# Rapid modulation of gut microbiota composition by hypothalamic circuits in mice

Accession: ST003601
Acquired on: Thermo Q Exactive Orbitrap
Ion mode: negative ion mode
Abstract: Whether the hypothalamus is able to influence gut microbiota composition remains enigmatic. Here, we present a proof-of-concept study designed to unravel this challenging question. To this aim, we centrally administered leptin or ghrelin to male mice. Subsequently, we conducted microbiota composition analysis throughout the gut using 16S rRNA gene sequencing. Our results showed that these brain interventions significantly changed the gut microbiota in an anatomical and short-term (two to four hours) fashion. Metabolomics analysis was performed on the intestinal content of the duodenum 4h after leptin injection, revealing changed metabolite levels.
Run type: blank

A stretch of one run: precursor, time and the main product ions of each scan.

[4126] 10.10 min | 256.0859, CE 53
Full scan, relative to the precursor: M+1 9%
57.8981   6, 79.9578   100, 84.0040   6, 91.9890   10, 91.9941   9, 166.0553   33.

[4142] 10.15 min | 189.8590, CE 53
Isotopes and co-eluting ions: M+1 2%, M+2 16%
61.9883   100, 91.9890   1, 141.8698   2, 143.8664   66, 161.8770   44, 189.8591   6.

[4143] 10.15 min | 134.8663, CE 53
58.8124   1, 70.3629   1, 101.2267   2, 103.7847   2, 122.9525   2, 124.5750   2, 134.8668   100.

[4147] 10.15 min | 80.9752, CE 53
55.0091   87, 59.3666   88, 59.4182   76, 64.6565   98, 65.3937   87, 69.7593   83, 79.2629   100.

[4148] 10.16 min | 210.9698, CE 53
68.9958   100, 76.9703   11, 91.9929   6, 112.9875   14, 154.9488   59, 156.9447   9.

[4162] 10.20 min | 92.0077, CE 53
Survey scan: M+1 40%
52.9413   82, 72.9131   100.

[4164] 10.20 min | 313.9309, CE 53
61.9884   100, 177.9033   1, 214.9140   2, 277.8778   2.

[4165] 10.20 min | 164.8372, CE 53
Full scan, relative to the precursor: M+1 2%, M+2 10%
58.0091   6, 67.0303   6, 71.0716   6, 91.9888   9, 91.9945   7, 96.9610   22, 148.1458   7, 164.8372   100.

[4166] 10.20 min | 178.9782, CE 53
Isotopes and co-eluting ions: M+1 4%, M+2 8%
56.5858   4, 57.3158   4, 58.8360   5, 84.9912   100, 95.6929   6, 155.0696   5, 174.2176   5.

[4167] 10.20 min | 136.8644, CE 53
56.0437   4, 70.0892   5, 91.9924   5, 93.0354   13, 118.1513   5, 134.9912   5, 136.8640   100.

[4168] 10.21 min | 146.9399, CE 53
52.0164   4, 58.9589   5, 61.9883   100, 87.9261   17, 91.9920   6, 102.9502   9.

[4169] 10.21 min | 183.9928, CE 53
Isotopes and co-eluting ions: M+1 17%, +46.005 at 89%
61.9885   8, 68.9958   100, 69.9992   64, 91.9930   8, 112.9871   9, 113.9903   23, 134.9139   5, 137.9066   10.

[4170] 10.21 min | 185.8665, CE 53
61.9883   100, 91.9908   24, 139.8741   66, 139.9048   27, 157.8848   42.

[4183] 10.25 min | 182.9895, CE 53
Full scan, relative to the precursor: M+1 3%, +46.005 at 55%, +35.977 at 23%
68.9958   100, 112.9871   27.

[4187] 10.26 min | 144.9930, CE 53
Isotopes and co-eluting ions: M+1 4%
78.9660   28, 80.9962   100, 96.9774   8, 98.9730   23.

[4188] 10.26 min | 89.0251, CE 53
50.1140   5, 52.7996   6, 57.1858   5, 60.9930   8, 61.0958   6, 64.5697   5, 71.0140   7, 78.4903   6, 89.0251   100.

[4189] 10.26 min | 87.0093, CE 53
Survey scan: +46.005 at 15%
51.1899   24, 57.0149   25, 59.7691   23, 63.2140   25, 70.5788   25, 74.2335   21, 77.5816   23, 78.2907   25, 78.7796   21, 87.0096   100.

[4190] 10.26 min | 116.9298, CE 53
73.0297   13, 90.0106   5, 91.9948   5, 99.9269   100, 116.9300   50.

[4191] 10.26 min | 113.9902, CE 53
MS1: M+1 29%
52.7978   11, 53.8094   11, 68.9958   100, 69.9993   95, 86.9052   11, 96.3496   12.

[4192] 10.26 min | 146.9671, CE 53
61.9883   100, 87.9259   7, 89.0737   3, 91.9897   3, 102.9499   5, 128.9084   3.

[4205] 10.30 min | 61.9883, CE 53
61.9883   100.

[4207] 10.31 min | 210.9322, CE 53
68.9958   100, 69.0196   6, 112.9868   12, 154.9486   26.

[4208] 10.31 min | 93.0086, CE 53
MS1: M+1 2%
64.0068   88, 65.0146   100, 93.0105   90.

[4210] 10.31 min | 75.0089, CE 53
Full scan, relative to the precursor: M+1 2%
53.6296   3, 55.2617   4, 72.9933   5, 75.0091   100.

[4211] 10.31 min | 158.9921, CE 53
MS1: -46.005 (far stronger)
61.9884   5, 66.0884   5, 68.9959   100, 99.0325   5.

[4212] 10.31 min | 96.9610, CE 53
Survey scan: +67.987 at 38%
78.9596   8, 79.9578   38, 90.0014   2, 96.9611   100.

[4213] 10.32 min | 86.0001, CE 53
57.5587   8, 81.5182   9, 86.0002   100.

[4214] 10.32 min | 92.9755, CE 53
51.9313   26, 65.0148   100, 65.9986   37.

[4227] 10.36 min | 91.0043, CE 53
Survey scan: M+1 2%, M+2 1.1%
59.1386   81, 63.0647   81, 74.0214   95, 86.7304   100.

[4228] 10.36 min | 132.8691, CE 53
56.0408   1, 68.9958   22, 112.9870   4, 132.8693   100.

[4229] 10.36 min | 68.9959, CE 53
53.5234   85, 57.7727   100.

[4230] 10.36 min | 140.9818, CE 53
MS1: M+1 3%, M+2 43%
68.9958   100, 76.9702   9, 112.1319   4, 132.0968   3.

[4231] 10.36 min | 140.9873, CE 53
59.1775   3, 60.8891   4, 68.9958   100, 72.3422   4, 76.9705   5, 81.4162   3.

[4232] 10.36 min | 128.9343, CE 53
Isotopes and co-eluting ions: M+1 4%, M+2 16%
59.5579   9, 59.5606   9, 84.9437   100, 87.8074   11, 92.1017   12, 114.7183   11.

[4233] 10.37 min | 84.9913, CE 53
53.8988   9, 55.5618   9, 84.9913   100.

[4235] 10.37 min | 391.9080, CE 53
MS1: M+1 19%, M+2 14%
58.9360   3, 61.9883   100, 99.9271   6, 152.9500   3, 214.9143   4, 267.8085   3, 274.8811   31.

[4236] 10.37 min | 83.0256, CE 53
59.5733   8, 80.6085   10, 83.0255   100.

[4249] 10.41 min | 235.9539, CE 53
61.9883   100.

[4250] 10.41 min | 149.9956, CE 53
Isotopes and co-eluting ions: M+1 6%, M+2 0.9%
66.9156   39, 91.9870   35, 91.9922   84, 106.0059   34, 149.9957   100.

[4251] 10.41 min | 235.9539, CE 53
61.9883   100, 62.9856   4, 72.0582   2, 91.9904   2, 208.0490   2.

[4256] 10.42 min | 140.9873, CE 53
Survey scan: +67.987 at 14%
63.4565   62, 64.3496   62, 64.4561   59, 68.0040   73, 76.7379   69, 78.9590   66, 78.9663   100, 99.6074   82, 116.7012   75.

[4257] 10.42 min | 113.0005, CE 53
68.9958   100.

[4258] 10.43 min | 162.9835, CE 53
61.9886   97, 108.1021   27, 118.9944   100, 144.0216   29.

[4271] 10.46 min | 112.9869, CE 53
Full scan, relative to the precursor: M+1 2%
68.9959   100, 112.9871   4.

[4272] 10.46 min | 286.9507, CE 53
68.9958   100, 76.0193   2, 76.9705   3, 80.0273   2, 91.9454   2, 91.9896   4, 112.9872   13, 154.9486   9, 214.9152   68, 232.9252   17.

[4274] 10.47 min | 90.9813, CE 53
53.9750   69, 54.0540   93, 59.9123   77, 65.0299   100, 66.0491   84, 67.0838   97, 75.0052   83, 75.0736   87, 75.8988   79, 81.1006   88, 81.9705   92, 82.9391   88, 85.9199   86.

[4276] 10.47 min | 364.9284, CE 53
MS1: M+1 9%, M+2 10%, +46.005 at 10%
50.0619   8, 68.9958   100, 73.9329   7, 91.9909   12, 104.1068   9, 112.9871   9, 214.9154   45, 274.8813   75, 351.0311   8.

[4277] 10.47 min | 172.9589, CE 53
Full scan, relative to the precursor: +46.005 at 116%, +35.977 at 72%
76.9703   10, 77.9700   14, 91.9933   7, 155.9484   100.

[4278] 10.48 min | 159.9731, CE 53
61.9884   100, 63.6634   4, 91.9903   9, 122.5348   4, 123.2767   5.

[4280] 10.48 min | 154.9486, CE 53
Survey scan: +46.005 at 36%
53.0486   9, 53.0692   10, 76.9703   15, 91.9913   14, 154.9486   100.

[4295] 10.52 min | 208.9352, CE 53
56.6795   13, 68.6297   14, 68.9959   50, 87.2008   16, 91.9906   34, 97.1605   14, 99.5738   14, 154.9489   100.
